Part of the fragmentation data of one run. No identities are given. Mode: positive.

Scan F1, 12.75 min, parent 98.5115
97.0062 0.07
96.0090 1.00
95.0316 0.03
95.0093 0.05
88.9541 0.03
88.0214 0.10
87.1189 0.04
87.0038 0.67
86.0040 0.04
80.9897 0.03
79.0191 0.04
77.9938 0.05

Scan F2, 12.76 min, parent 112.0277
112.0284 0.36
107.0134 0.07
106.0151 0.28
102.0251 0.11
100.9868 0.04
100.0083 0.04
99.0216 0.22
98.1123 0.05
98.0052 0.12
97.0284 0.07
97.0105 0.29
93.0198 1.00
90.9469 0.07
88.9523 0.05
88.0954 0.03
88.0225 0.22
88.0058 0.08
87.9575 0.08
85.0478 0.06
84.0163 0.12
79.0182 0.03
75.0036 0.06

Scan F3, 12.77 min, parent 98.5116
96.0086 0.89
95.0128 0.03
90.9457 0.04
90.0109 0.03
88.0226 0.15
87.0036 1.00
86.0067 0.04
77.9978 0.07

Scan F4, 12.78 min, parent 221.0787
221.0775 1.00
217.0771 0.07
216.9671 0.09
208.9543 0.14
195.9844 0.09
193.0381 0.05
192.9727 0.08
182.0887 0.09
176.8314 0.04
167.0275 0.05
166.9478 0.06
157.9773 0.08
155.9679 0.08
128.9511 0.08
123.9988 0.09
111.0802 0.05
82.9800 0.07

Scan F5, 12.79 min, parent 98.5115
97.0072 0.16
96.0099 1.00
90.9441 0.11
89.9558 0.18
88.0301 0.16
87.0032 0.96
86.0101 0.09
77.9987 0.29

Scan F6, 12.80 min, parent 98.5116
96.0095 0.85
95.0270 0.07
95.0102 0.08
90.9456 0.08
88.0223 0.06
87.0047 1.00
86.0070 0.05
79.0237 0.10

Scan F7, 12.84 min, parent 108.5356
105.0126 0.08
99.9519 0.06
98.0146 0.11
97.0173 0.07
96.0090 0.88
95.0137 0.19
87.0036 1.00
86.0069 0.10
77.9994 0.08

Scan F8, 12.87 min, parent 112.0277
112.0257 0.80
110.0304 0.11
108.0850 0.05
108.0231 0.07
107.0114 0.19
106.0142 0.60
105.0287 0.12
102.0241 0.10
100.0320 0.10
100.0114 0.11
99.0191 1.00
98.0376 0.16
98.0244 0.11
98.0079 0.27
97.0276 0.68
97.0086 0.85
93.0194 1.00
91.0137 0.12
88.9502 0.16
88.0210 0.85
88.0037 0.21
84.1083 0.09
84.0145 0.14
79.0159 0.36

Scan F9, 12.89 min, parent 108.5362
105.0146 0.27
96.0090 0.94
95.0115 0.20
88.0058 0.09
87.0042 1.00
76.9993 0.13

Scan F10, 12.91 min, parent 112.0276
112.0278 1.00
110.0154 0.09
107.0165 0.08
106.0191 0.26
102.0252 0.39
99.0180 0.29
98.0267 0.11
97.0263 0.21
93.0197 0.62
92.8957 0.05
90.9447 0.06
90.0149 0.07
88.9472 0.10
88.0218 0.14
79.0172 0.10
75.0409 0.09

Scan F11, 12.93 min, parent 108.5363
105.0105 0.16
100.9419 0.08
96.0091 0.88
95.0102 0.15
90.9406 0.07
87.0032 1.00

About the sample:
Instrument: maXis 4G
Run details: run type: blank
Dataset: AMG Bloom Attack
